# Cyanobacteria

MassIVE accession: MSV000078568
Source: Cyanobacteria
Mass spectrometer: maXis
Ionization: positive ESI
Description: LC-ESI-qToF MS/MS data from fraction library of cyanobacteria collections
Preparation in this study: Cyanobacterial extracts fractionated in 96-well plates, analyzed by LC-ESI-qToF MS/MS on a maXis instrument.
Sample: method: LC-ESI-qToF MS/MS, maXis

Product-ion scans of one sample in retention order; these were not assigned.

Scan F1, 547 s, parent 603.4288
533.255 999
535.269 612
534.255 312
339.222 162
536.271 124
321.212 112
561.254 100
461.231 97
433.235 90
515.241 89
462.240 86
487.246 86
474.243 83
603.437 82
459.204 76
349.207 75
578.245 70
169.107 68
519.226 68
460.222 67
233.957 66
517.258 64

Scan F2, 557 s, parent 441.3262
347.206 999
331.768 937
226.947 905
365.726 905
428.270 874
98.977 828
184.988 796
243.132 765
143.087 749
159.968 749
161.045 749
329.134 734
333.285 734
387.261 702
406.357 702
350.250 687
352.671 687
421.345 687
439.355 687
119.081 671
245.182 671
312.910 671

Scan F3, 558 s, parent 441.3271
123.044 999
303.701 999
135.115 863
137.127 847
272.097 830
378.126 830
383.299 830
263.221 796
419.088 779
189.163 745
333.186 745
354.051 745
135.003 711
235.172 711
290.916 711
365.363 711
439.395 711
223.030 694
411.815 694
320.931 677
373.196 677
393.852 677

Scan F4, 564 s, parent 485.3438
437.227 999
385.231 752
339.695 741
386.232 741
441.295 717
419.284 682
443.213 658
119.083 647
265.140 647
317.216 647
297.253 635
310.082 588
482.527 588
449.071 576
441.756 564
468.305 552
471.908 552
181.163 541
195.050 541
255.131 541
326.301 541
451.151 541

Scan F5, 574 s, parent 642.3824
121.013 999
391.310 706
58.005 560
639.533 508
564.276 482
371.163 465
335.211 448
517.417 439
383.180 431
248.099 422
120.880 396
137.006 396
368.870 388
129.092 379
152.998 379
467.196 379
320.697 370
639.941 370
315.220 362
640.722 362
393.307 353
460.057 353

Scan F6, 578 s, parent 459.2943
199.934 999
457.290 907
297.199 841
226.945 829
457.352 829
242.983 697
401.350 670
204.015 657
397.992 644
415.362 644
201.906 631
457.230 631
416.369 605
456.724 605
319.219 578
439.835 578
457.124 578
145.082 552
189.164 552
212.235 552
369.711 552
423.064 552

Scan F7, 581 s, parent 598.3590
515.317 999
567.147 967
327.169 951
366.754 903
514.698 903
259.156 888
433.314 840
336.760 825
293.188 809
399.271 809
76.938 777
270.914 777
596.408 777
226.951 761
543.436 745
595.169 745
158.953 729
575.429 729
595.913 729
189.046 713
455.316 713
595.416 713

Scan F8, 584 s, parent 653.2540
226.953 999
566.280 906
549.275 883
635.285 759
379.918 635
466.238 627
593.269 612
158.963 550
451.228 542
485.307 519
465.231 503
550.299 503
553.265 503
503.246 496
451.200 488
577.267 441
649.862 441
649.490 434
620.272 426
488.372 418
253.190 410
552.285 410

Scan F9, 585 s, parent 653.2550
566.289 999
521.288 654
422.240 598
549.285 587
635.284 469
421.232 427
226.951 422
407.218 422
465.223 397
158.964 391
503.245 376
649.462 371
575.269 356
567.292 350
609.311 340
311.258 309
565.290 309
537.893 304
502.219 299
424.281 288
492.216 288
620.411 288

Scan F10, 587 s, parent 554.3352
244.174 999
237.226 948
544.390 948
386.323 931
551.578 931
289.162 913
311.248 896
382.748 896
149.131 862
267.141 844
552.635 844
510.141 827
511.841 827
121.016 793
169.121 793
221.169 793
423.373 793
483.407 793
137.135 775
107.003 758
263.132 758
441.298 758

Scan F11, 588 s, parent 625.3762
316.267 999
356.260 688
623.333 599
226.948 577
175.147 474
208.172 466
492.890 451
357.252 444
95.085 429
288.928 422
147.120 414
312.287 414
220.931 400
338.246 400
258.144 385
192.170 377
145.949 370
317.268 370
594.345 370
307.878 363
341.400 363
622.915 355

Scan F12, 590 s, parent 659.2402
627.259 999
599.253 788
600.264 759
614.268 663
642.267 644
609.249 567
279.115 548
617.376 548
538.213 528
226.953 519
657.398 509
524.338 500
581.240 471
641.280 471
261.913 452
329.254 452
619.286 452
507.365 442
571.260 442
601.285 442
280.304 433
588.344 433
